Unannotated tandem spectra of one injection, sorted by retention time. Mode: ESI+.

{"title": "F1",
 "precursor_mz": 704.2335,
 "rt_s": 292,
 "msms": {"341.0176": 32,"343.0155": 38,"355.0695": 82,"356.0700": 47,"357.0673": 100,"371.1006": 78,"372.1019": 44,"373.0994": 93,"429.0875": 37,"430.0889": 30,"431.0862": 82,"445.1190": 36,"447.1178": 82,"669.1736": 44}}

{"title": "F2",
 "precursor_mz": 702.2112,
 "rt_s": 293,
 "msms": {"223.0622": 14,"266.9988": 11,"281.0515": 19,"297.0839": 11,"299.0620": 4,"315.0938": 4,"341.0189": 28,"355.0697": 73,"359.0290": 5,"371.0999": 65,"429.0880": 52,"445.1195": 43,"667.1718": 15,"702.2095": 100}}

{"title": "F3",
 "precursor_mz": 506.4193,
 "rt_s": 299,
 "msms": {"88.1134": 98,"116.1458": 11,"207.0772": 6,"235.1479": 29,"237.1658": 16,"353.2129": 9,"383.9642": 5,"399.1340": 6,"446.3787": 11,"471.2254": 8,"471.3050": 7,"489.2145": 19,"489.3243": 7,"506.4244": 100}}

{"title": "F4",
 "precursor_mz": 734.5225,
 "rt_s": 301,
 "msms": {"184.0728": 17,"282.2776": 13,"283.2831": 10,"327.0806": 4,"391.2877": 1,"554.5065": 3,"572.5323": 3,"614.4436": 1,"621.3228": 1,"627.2911": 2,"674.2708": 2,"699.5261": 1,"717.5144": 12,"734.5318": 100}}

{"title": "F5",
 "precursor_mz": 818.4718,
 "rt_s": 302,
 "msms": {"163.1123": 18,"164.1150": 6,"184.0725": 24,"219.1740": 100,"220.1768": 36,"576.2699": 20,"577.2707": 33,"632.3277": 20,"633.3311": 51,"688.3970": 10,"689.3934": 34,"784.5737": 15,"800.5692": 26,"818.4654": 36}}

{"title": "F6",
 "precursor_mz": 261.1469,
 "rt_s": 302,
 "msms": {"98.9758": 100,"99.9815": 40,"116.9867": 3,"140.0040": 10,"141.0097": 19,"158.9995": 36,"159.9984": 31,"160.0330": 20,"201.0986": 8,"243.1157": 8}}

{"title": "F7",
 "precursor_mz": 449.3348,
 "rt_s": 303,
 "msms": {"59.0627": 100,"238.9515": 1,"329.0023": 1,"408.3602": 27,"426.3701": 17,"449.3347": 79}}

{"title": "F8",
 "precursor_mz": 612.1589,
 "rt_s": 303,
 "msms": {"184.0732": 6,"223.0681": 24,"266.9951": 13,"267.0084": 13,"281.0522": 90,"285.0103": 8,"297.0730": 31,"299.0531": 8,"355.0487": 13,"355.0691": 56,"371.0977": 13,"371.1131": 13,"529.7991": 21,"612.1618": 100}}

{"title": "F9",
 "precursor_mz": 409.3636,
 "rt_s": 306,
 "msms": {"57.0736": 5,"71.0868": 5,"113.1331": 4,"121.0295": 2,"149.0232": 100,"150.0268": 51,"167.0334": 15,"168.0374": 11,"168.0518": 2,"279.1592": 4,"280.1615": 11,"358.2672": 2,"392.2867": 74,"409.3629": 88}}

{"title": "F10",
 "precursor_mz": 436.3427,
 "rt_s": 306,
 "msms": {"57.0768": 5,"71.0858": 9,"113.1341": 2,"149.0239": 99,"167.0301": 5,"271.9717": 10,"275.1638": 14,"279.1534": 14,"391.2822": 60,"406.2546": 12,"419.3085": 100,"419.3314": 8,"436.3363": 54}}

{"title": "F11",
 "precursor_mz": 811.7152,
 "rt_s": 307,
 "msms": {"184.0753": 16,"185.0799": 4,"308.2911": 16,"392.2901": 5,"409.3635": 45,"427.3736": 45,"647.3854": 8,"751.4569": 57,"751.4966": 4,"773.5125": 13,"775.4744": 6,"793.6019": 9,"794.5671": 4,"811.7135": 100}}

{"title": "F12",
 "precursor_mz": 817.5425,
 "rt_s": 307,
 "msms": {"163.1117": 5,"179.1054": 6,"219.1733": 26,"364.1861": 5,"470.2265": 11,"526.2894": 11,"576.2662": 3,"582.3491": 4,"632.3286": 10,"688.3911": 50,"744.4556": 23,"757.5306": 3,"800.5204": 18,"817.5454": 100}}

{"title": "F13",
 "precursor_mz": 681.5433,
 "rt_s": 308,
 "msms": {"331.1311": 2,"387.1831": 1,"433.1367": 2,"433.1618": 4,"468.4759": 3,"474.4605": 2,"492.4741": 2,"492.4837": 2,"498.4827": 18,"621.3091": 1,"622.4742": 44,"639.3212": 7,"664.4633": 3,"681.5469": 100}}

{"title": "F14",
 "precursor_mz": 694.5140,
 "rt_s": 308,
 "msms": {"184.0761": 14,"264.2655": 3,"474.4691": 5,"492.4615": 2,"492.4795": 13,"498.4916": 4,"579.5079": 3,"579.5342": 25,"579.5649": 5,"635.4798": 6,"664.9741": 13,"694.5162": 100}}

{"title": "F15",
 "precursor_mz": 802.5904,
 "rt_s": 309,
 "msms": {"184.0719": 26,"388.2044": 1,"398.3020": 1,"539.0098": 1,"784.5346": 2,"784.5824": 94,"802.5856": 100}}

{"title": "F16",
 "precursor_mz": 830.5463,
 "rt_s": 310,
 "msms": {"184.0732": 16,"561.3421": 4,"630.3914": 7,"645.4308": 8,"671.3760": 5,"673.4108": 3,"674.4507": 12,"684.4415": 5,"685.4505": 23,"714.4617": 3,"730.4374": 7,"784.5314": 5,"784.5468": 3,"830.5501": 100}}

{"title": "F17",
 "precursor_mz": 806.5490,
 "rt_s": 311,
 "msms": {"184.0733": 29,"222.0896": 1,"537.3430": 1,"550.3503": 3,"606.4123": 2,"660.4604": 3,"661.4659": 54,"662.4750": 1,"689.4562": 4,"690.4687": 6,"693.4512": 2,"706.4606": 4,"760.5436": 3,"806.5522": 100}}

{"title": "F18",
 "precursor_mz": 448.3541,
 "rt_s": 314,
 "msms": {"117.0713": 13,"192.1042": 2,"192.1169": 5,"297.2765": 21,"448.3522": 100}}

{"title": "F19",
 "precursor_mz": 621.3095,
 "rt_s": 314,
 "msms": {"223.0454": 3,"271.2053": 8,"279.1215": 5,"433.1578": 6,"453.1266": 3,"509.1859": 34,"526.2177": 2,"565.2430": 19,"621.3140": 100}}

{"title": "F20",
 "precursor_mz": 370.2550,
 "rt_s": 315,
 "msms": {"86.0990": 2,"104.1036": 2,"118.9219": 4,"136.9341": 4,"162.9462": 23,"180.9516": 6,"180.9622": 2,"184.0754": 2,"222.0252": 5,"240.0313": 3,"262.2577": 16,"264.2708": 4,"361.2527": 24,"370.2574": 100}}

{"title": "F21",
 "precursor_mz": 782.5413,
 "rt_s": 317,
 "msms": {"184.0723": 100,"185.0751": 9,"219.1706": 14,"284.2965": 10,"389.2971": 14,"522.5131": 28,"522.5334": 18,"540.5365": 98,"597.4719": 28,"665.4746": 9,"702.5942": 61,"740.8554": 16,"764.5284": 41,"764.5618": 37}}

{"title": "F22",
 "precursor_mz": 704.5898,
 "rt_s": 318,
 "msms": {"124.9991": 4,"127.0044": 2,"184.0734": 100,"185.0763": 41,"186.0781": 33,"187.0801": 3,"371.0934": 2,"648.5015": 5,"686.5534": 3,"701.5516": 4,"701.5759": 3,"702.3019": 4}}

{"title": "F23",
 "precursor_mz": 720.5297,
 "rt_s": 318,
 "msms": {"184.0729": 11,"185.0784": 1,"280.2620": 1,"461.7874": 3,"500.4815": 7,"518.4919": 7,"540.5073": 1,"558.5032": 2,"654.4181": 2,"680.4282": 2,"690.9906": 5,"718.2094": 1,"718.2473": 1,"720.5297": 100}}

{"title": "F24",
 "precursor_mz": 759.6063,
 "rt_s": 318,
 "msms": {"184.0738": 33,"700.5018": 1,"701.5585": 100,"742.5322": 1,"759.5966": 24}}

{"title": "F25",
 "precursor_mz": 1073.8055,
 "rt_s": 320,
 "msms": {"500.4793": 3,"540.4680": 3,"648.4982": 6,"664.4473": 1,"664.4779": 7,"707.5651": 25,"721.5265": 3,"723.5412": 88,"724.5492": 7,"725.5380": 3,"725.5676": 1,"739.5173": 1,"1011.4667": 1,"1073.8093": 100}}

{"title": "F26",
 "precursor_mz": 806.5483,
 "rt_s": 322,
 "msms": {"184.0737": 35,"537.3408": 3,"550.3501": 4,"606.4111": 3,"621.4344": 2,"650.4393": 3,"660.4588": 4,"661.4671": 62,"662.4745": 2,"690.4691": 2,"693.4570": 3,"706.4645": 4,"760.5485": 5,"806.5535": 100}}

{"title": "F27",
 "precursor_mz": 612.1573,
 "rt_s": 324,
 "msms": {"207.0316": 11,"223.0635": 31,"225.0415": 6,"265.0176": 3,"266.9996": 7,"281.0507": 86,"285.0123": 2,"297.0817": 60,"299.0613": 24,"355.0699": 100,"371.0993": 7,"373.0827": 11,"595.1341": 24,"612.1613": 70}}

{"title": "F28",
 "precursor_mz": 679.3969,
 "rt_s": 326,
 "msms": {"59.0631": 6,"184.0736": 11,"185.0771": 2,"538.5143": 2,"621.3326": 4,"621.3586": 4,"679.3915": 100}}

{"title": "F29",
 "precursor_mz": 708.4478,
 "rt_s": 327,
 "msms": {"88.1134": 17,"184.0723": 59,"185.0760": 9,"488.4730": 10,"506.4819": 8,"621.3429": 9,"638.4189": 3,"649.4950": 9,"668.4196": 9,"678.9713": 3,"678.9896": 10,"691.4672": 2,"704.5060": 2,"708.4473": 100}}

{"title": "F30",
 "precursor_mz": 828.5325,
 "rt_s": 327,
 "msms": {"184.0717": 9,"304.0931": 3,"489.3538": 9,"500.3102": 5,"501.2460": 3,"505.3523": 3,"559.3224": 5,"613.3488": 7,"628.3953": 8,"643.4140": 11,"672.4172": 11,"683.4509": 8,"688.4062": 5,"828.5403": 100}}

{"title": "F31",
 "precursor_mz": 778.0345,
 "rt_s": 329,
 "msms": {"184.0733": 100,"185.0772": 21,"186.0769": 10,"281.0547": 6,"341.0230": 7,"355.0698": 8,"356.0706": 15,"357.0654": 7,"371.1091": 8,"372.1020": 9,"447.1253": 7,"689.5604": 24,"690.5596": 81,"743.1817": 7}}

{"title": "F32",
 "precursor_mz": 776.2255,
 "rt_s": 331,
 "msms": {"184.0731": 8,"223.0632": 9,"266.9988": 6,"281.0508": 22,"297.0815": 10,"341.0173": 21,"355.0690": 60,"371.1003": 62,"429.0880": 31,"445.1188": 33,"503.1055": 22,"519.1359": 8,"741.1906": 22,"776.2277": 100}}

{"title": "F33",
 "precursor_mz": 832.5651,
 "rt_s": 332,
 "msms": {"184.0730": 21,"550.3467": 2,"563.3548": 3,"576.3616": 2,"632.4279": 2,"647.4482": 12,"674.4266": 2,"676.4472": 4,"687.4796": 8,"689.4926": 2,"774.5604": 18,"786.5630": 2,"815.4453": 1,"832.5628": 100}}

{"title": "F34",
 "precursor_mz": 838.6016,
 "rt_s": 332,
 "msms": {"184.0728": 12,"780.5491": 100,"838.6013": 17}}

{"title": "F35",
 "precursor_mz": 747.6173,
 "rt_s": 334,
 "msms": {"124.9998": 2,"184.0728": 100,"465.3423": 11,"491.3586": 2,"606.5421": 1,"683.4961": 2,"689.5566": 73,"729.5836": 4,"729.6120": 3,"730.5504": 1,"742.5435": 3,"745.2013": 2}}

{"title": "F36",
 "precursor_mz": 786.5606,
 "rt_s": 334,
 "msms": {"184.0717": 7,"310.3093": 5,"311.3127": 3,"597.4782": 6,"601.5104": 8,"603.4792": 2,"603.5044": 2,"645.4806": 4,"727.4963": 6,"728.5483": 3,"768.5564": 4,"769.5549": 5,"774.5668": 2,"786.5647": 100}}

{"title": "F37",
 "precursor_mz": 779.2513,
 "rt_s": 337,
 "msms": {"355.0684": 61,"356.0688": 81,"357.0662": 85,"358.0666": 58,"371.0988": 60,"372.1014": 78,"373.0963": 77,"374.0966": 55,"430.0905": 42,"431.0841": 46,"447.1165": 44,"448.1156": 46,"506.1029": 43,"744.1902": 100}}

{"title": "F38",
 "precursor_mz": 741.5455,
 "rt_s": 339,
 "msms": {"184.0726": 2,"429.0803": 1,"503.2846": 1,"558.4844": 19,"598.4818": 2,"599.4831": 2,"599.5130": 1,"600.4749": 1,"600.4998": 4,"682.4720": 23,"682.5275": 2,"730.5371": 2,"739.1265": 2,"741.5433": 100}}

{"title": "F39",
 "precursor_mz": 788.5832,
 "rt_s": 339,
 "msms": {"184.0727": 22,"602.5098": 2,"647.5020": 6,"729.4889": 3,"730.5357": 100,"788.5802": 40}}

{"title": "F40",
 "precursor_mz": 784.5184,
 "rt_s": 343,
 "msms": {"184.0731": 67,"186.0741": 3,"187.0798": 2,"219.1741": 100,"223.0220": 2,"599.4791": 3,"599.5035": 4,"625.5331": 2,"728.4603": 5,"757.5271": 6,"757.5585": 3,"766.5486": 3,"778.5383": 2,"779.5014": 2}}

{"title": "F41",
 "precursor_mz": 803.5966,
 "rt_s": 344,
 "msms": {"203.1426": 2,"204.1459": 1,"219.1742": 100,"220.1775": 79,"221.1803": 19,"730.4667": 4,"785.5241": 1,"786.5292": 31,"800.9742": 1}}

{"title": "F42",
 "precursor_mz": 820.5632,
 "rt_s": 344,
 "msms": {"184.0721": 20,"219.1756": 3,"222.0896": 3,"424.2171": 2,"551.3500": 6,"564.3712": 3,"620.4297": 4,"635.4614": 5,"664.4472": 5,"667.4458": 2,"675.4781": 28,"774.5553": 3,"790.4986": 4,"820.5657": 100}}

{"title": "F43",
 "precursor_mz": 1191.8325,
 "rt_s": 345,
 "msms": {"219.1736": 25,"391.2826": 1,"728.4521": 2,"784.5193": 12,"801.5475": 100,"1191.8333": 1}}

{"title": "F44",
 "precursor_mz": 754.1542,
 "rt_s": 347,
 "msms": {"124.9966": 4,"184.0725": 100,"185.0786": 5,"703.5762": 3,"705.5766": 6,"722.5453": 10,"723.0765": 4,"724.0617": 3,"725.5461": 7,"726.5475": 8,"726.5776": 6,"727.5679": 15,"735.5539": 12,"751.5756": 5}}

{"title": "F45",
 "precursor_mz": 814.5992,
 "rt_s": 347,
 "msms": {"184.0731": 13,"756.5507": 100,"814.6025": 19}}

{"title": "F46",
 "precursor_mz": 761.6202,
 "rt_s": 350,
 "msms": {"184.0732": 30,"703.5689": 100}}

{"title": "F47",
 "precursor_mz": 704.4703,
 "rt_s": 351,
 "msms": {"86.0977": 2,"125.0002": 4,"184.0732": 100,"185.0762": 18,"686.5640": 3,"702.3118": 2}}

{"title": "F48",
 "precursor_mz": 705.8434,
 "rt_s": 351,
 "msms": {"86.0979": 2,"124.9998": 5,"184.0730": 100,"185.0761": 54,"186.0775": 27,"687.5667": 9,"703.3093": 5}}

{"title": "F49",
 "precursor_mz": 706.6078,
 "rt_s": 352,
 "msms": {"86.0978": 1,"124.9995": 2,"184.0730": 100,"185.0758": 37,"186.0772": 32,"187.0795": 5,"688.5664": 5,"704.3047": 2}}

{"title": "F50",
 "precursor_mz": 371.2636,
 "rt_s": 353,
 "msms": {"136.9297": 3,"162.9459": 13,"180.9541": 11,"239.1389": 3,"264.2634": 11,"312.2176": 3,"362.2629": 42,"371.2595": 100}}

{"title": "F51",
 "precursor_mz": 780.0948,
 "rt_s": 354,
 "msms": {"184.0728": 100,"185.0768": 11,"186.0759": 4,"187.0856": 2,"574.4849": 3,"596.4732": 7,"720.4672": 18,"756.5530": 11,"757.5542": 39,"758.5400": 33,"759.5614": 19,"760.5507": 3,"760.5883": 6,"778.5301": 2}}

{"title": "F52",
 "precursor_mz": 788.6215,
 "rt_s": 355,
 "msms": {"184.0731": 20,"361.2715": 1,"502.3206": 2,"577.5125": 1,"599.5039": 2,"603.5300": 1,"605.5118": 1,"647.4984": 14,"770.6117": 1,"776.5730": 6,"777.5801": 3,"782.5630": 8,"783.5667": 4,"788.6187": 100}}

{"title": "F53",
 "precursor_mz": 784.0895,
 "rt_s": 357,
 "msms": {"86.0976": 3,"124.9999": 5,"184.0728": 100,"185.0757": 20,"521.3392": 1,"744.5507": 1,"781.0488": 4,"782.5635": 2}}

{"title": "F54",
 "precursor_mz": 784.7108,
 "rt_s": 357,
 "msms": {"86.0977": 2,"124.9997": 4,"184.0730": 100,"185.0760": 48,"186.0773": 20,"782.0494": 9,"782.5583": 2}}

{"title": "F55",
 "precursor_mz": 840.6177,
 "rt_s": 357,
 "msms": {"184.0724": 14,"782.5651": 100,"840.6107": 13}}

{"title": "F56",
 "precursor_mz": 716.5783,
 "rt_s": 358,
 "msms": {"124.9995": 4,"184.0728": 100,"247.2412": 2,"252.2658": 4,"264.2670": 24,"282.2799": 3,"506.4895": 7,"518.4911": 25,"520.5099": 5,"536.5011": 27,"554.5145": 4,"574.4941": 6,"575.4919": 24,"698.5549": 60}}

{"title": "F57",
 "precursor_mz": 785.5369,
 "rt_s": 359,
 "msms": {"184.0729": 100,"185.0754": 37,"186.0763": 22,"770.5609": 3}}

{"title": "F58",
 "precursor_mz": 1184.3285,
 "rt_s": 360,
 "msms": {"178.9453": 2,"184.0732": 5,"502.3253": 5,"729.5724": 3,"744.5671": 2,"751.5673": 3,"782.5483": 5,"782.5732": 3,"783.5909": 5,"793.5483": 3,"804.5231": 6,"804.5391": 8,"806.5361": 8,"1184.3279": 100}}

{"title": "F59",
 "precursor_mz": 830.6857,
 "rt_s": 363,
 "msms": {"184.0728": 45,"185.0765": 4,"625.5150": 4,"647.4930": 17,"771.4818": 11,"771.5109": 3,"772.5727": 10,"808.5024": 2,"812.6580": 3,"827.8825": 2,"830.6753": 100}}

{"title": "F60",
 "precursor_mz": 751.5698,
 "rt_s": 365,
 "msms": {"184.0739": 3,"450.2943": 1,"476.3121": 3,"478.3270": 3,"549.4833": 2,"568.5045": 11,"599.4941": 1,"623.4078": 1,"638.2449": 1,"692.4944": 17,"730.5631": 1,"749.1222": 1,"749.1802": 1,"751.5622": 100}}

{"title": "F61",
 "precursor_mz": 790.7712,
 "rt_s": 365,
 "msms": {"184.0728": 12,"369.3504": 100,"386.3763": 2,"404.3867": 34,"604.5358": 4,"605.5377": 1,"649.5174": 13,"732.5493": 61}}

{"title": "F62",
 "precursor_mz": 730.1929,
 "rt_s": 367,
 "msms": {"86.0980": 3,"125.0000": 3,"184.0733": 100,"185.0764": 1,"711.5717": 3,"727.2277": 1}}

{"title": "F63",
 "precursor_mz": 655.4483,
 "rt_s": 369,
 "msms": {"86.0962": 1,"124.9977": 1,"184.0732": 48,"237.1575": 1,"582.2518": 3,"638.3055": 5,"653.3665": 1,"655.4446": 100}}

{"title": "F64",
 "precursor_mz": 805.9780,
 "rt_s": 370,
 "msms": {"146.9817": 7,"184.0734": 53,"600.5086": 9,"621.4869": 18,"622.4860": 100,"718.5940": 11,"745.4685": 8,"746.4782": 96,"759.5609": 6,"760.5641": 6,"782.5621": 10,"783.5739": 12,"784.5690": 14,"785.5748": 7}}

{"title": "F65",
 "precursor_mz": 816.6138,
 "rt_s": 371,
 "msms": {"184.0733": 14,"758.5653": 100,"782.5663": 1,"816.6116": 24}}

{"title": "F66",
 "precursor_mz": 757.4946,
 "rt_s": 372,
 "msms": {"86.0970": 1,"125.0018": 4,"184.0739": 100,"185.0747": 8,"458.2199": 2,"478.3297": 2,"502.3252": 4,"502.3509": 1,"575.4985": 3,"616.5353": 3,"628.9163": 2,"628.9322": 4,"696.4479": 3,"739.6119": 2}}

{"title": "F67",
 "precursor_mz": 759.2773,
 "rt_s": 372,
 "msms": {"86.0981": 4,"125.0004": 9,"166.0624": 1,"184.0732": 100,"184.9618": 1,"185.0755": 8,"496.3367": 2,"502.3277": 1,"756.1268": 4,"757.1284": 2}}

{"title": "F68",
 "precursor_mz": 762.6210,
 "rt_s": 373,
 "msms": {"184.0731": 100,"185.0765": 46,"186.0774": 49,"187.0807": 11,"760.1318": 4}}

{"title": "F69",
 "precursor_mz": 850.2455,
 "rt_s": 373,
 "msms": {"223.0625": 4,"266.9995": 4,"281.0512": 11,"297.0814": 5,"341.0183": 13,"355.0695": 54,"371.1003": 39,"429.0874": 20,"445.1180": 23,"503.1040": 7,"519.1367": 4,"577.1249": 3,"815.2095": 16,"850.2469": 100}}

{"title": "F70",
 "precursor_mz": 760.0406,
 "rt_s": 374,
 "msms": {"86.0981": 4,"125.0003": 9,"166.0620": 1,"184.0732": 100,"185.0758": 33,"496.3381": 1,"497.3405": 2,"576.5046": 1,"757.1310": 6}}

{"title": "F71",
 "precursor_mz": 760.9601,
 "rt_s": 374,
 "msms": {"86.0981": 3,"125.0001": 7,"166.0624": 1,"184.0730": 100,"185.0759": 53,"186.0776": 27,"497.3415": 2,"498.3434": 2,"577.5085": 1,"758.1295": 10}}

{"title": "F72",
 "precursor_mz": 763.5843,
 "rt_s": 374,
 "msms": {"86.0994": 1,"124.9998": 1,"184.0730": 16,"185.0758": 9,"186.0769": 9,"187.0769": 3,"188.0755": 1,"498.3557": 1,"758.5734": 1,"760.5695": 8,"761.5558": 3,"763.5778": 100}}

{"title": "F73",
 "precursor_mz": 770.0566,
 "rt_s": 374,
 "msms": {"184.0735": 100,"185.0782": 13,"478.3180": 9,"502.3325": 16,"597.4777": 18,"721.4460": 11,"758.5651": 83,"758.6033": 15,"759.5698": 61,"760.5488": 10,"760.5863": 10,"761.5782": 19,"762.5765": 18,"770.0522": 10}}

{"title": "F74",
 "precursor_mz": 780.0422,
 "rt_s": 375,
 "msms": {"125.0001": 2,"184.0734": 67,"185.0768": 6,"758.5630": 99,"759.5688": 100,"760.5704": 20}}

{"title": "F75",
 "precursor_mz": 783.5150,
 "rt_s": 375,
 "msms": {"124.9995": 3,"184.0734": 100,"185.0762": 16,"781.0518": 4}}

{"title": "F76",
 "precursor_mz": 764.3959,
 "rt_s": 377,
 "msms": {"184.0730": 7,"185.0762": 2,"186.0784": 3,"327.2823": 1,"340.2791": 2,"579.5330": 88,"623.4988": 100,"758.5574": 5,"759.5691": 2,"762.1403": 1,"762.5884": 1}}

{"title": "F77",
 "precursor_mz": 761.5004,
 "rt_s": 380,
 "msms": {"86.0979": 2,"124.9996": 4,"184.0730": 100,"185.0759": 36,"186.0773": 23,"187.0802": 3,"746.5672": 7,"758.5661": 7,"759.1390": 2}}

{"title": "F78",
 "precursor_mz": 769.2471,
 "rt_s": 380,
 "msms": {"124.9999": 1,"184.0727": 48,"185.0758": 5,"186.0774": 2,"327.2876": 2,"579.5311": 100,"580.5341": 20,"751.5469": 5,"752.5375": 2,"758.5633": 18,"759.5673": 42,"760.5710": 54,"761.5725": 38,"762.5836": 12}}

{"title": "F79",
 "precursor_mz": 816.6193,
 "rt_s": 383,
 "msms": {"184.0739": 21,"675.5381": 1,"758.5681": 100}}

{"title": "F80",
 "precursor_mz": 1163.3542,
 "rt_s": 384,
 "msms": {"184.0733": 6,"758.5673": 51,"759.5701": 3,"782.5807": 2,"783.5770": 1,"784.5815": 100,"785.5840": 5,"786.5952": 2}}

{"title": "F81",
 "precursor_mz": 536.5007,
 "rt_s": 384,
 "msms": {"73.0493": 7,"262.2479": 59,"281.0499": 20,"299.0586": 4,"326.9633": 18,"518.4913": 100,"519.1433": 14}}

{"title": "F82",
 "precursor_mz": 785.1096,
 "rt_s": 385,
 "msms": {"86.0979": 3,"124.9999": 7,"166.0623": 1,"184.0727": 100,"185.0753": 1,"522.3510": 2,"782.0530": 5}}

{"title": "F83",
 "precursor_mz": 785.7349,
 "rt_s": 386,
 "msms": {"86.0984": 4,"125.0003": 8,"184.0732": 100,"184.9620": 3,"185.0760": 41,"522.3525": 2,"523.3546": 3,"602.5175": 2,"783.0646": 17}}

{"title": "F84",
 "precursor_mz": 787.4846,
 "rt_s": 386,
 "msms": {"86.0970": 2,"124.9989": 4,"184.0730": 100,"185.0761": 28,"186.0775": 18,"187.0800": 3,"602.5131": 2,"746.5549": 2,"772.5776": 38,"773.5753": 3,"784.5791": 53,"785.0532": 2,"785.5800": 9,"785.6036": 4}}

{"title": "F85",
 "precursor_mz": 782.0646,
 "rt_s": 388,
 "msms": {"184.0722": 100,"185.0738": 6,"598.4827": 8,"626.5195": 4,"722.5007": 4,"731.6003": 4,"753.5734": 5,"758.5484": 6,"758.5721": 8,"759.5688": 23,"760.5656": 22,"761.5753": 7,"772.5896": 8,"773.5764": 10}}

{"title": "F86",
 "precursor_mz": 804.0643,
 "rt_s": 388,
 "msms": {"184.0731": 11,"478.3303": 5,"479.3351": 4,"500.3124": 5,"502.3301": 3,"504.3398": 3,"505.3510": 3,"506.3531": 3,"575.5054": 4,"601.5173": 5,"675.9324": 4,"782.5873": 3,"784.5783": 4,"804.0558": 100}}

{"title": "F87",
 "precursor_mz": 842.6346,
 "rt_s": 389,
 "msms": {"184.0723": 14,"784.5787": 100,"842.6286": 20}}

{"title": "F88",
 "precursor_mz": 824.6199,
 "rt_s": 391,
 "msms": {"184.0733": 17,"185.0776": 1,"766.5687": 100,"824.6089": 37}}

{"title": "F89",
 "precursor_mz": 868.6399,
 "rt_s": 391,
 "msms": {"184.0724": 21,"753.6368": 6,"766.5798": 2,"767.5582": 7,"767.6116": 2,"809.5710": 2,"810.5979": 100,"851.6028": 2,"868.6347": 30}}

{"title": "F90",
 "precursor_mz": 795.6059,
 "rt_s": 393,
 "msms": {"184.0733": 75,"185.0747": 12,"186.0778": 5,"579.5322": 100,"590.5137": 5,"601.5161": 7,"606.5511": 4,"611.4965": 5,"612.5067": 15,"626.5188": 4,"736.4880": 27,"772.5943": 8,"778.5634": 19,"784.5767": 9}}

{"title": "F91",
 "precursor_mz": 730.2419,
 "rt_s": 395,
 "msms": {"125.0014": 8,"184.0719": 100,"589.5098": 90,"707.5626": 34}}

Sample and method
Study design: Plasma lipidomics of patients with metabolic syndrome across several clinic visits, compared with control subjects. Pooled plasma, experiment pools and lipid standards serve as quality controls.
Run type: pooled QC
Title: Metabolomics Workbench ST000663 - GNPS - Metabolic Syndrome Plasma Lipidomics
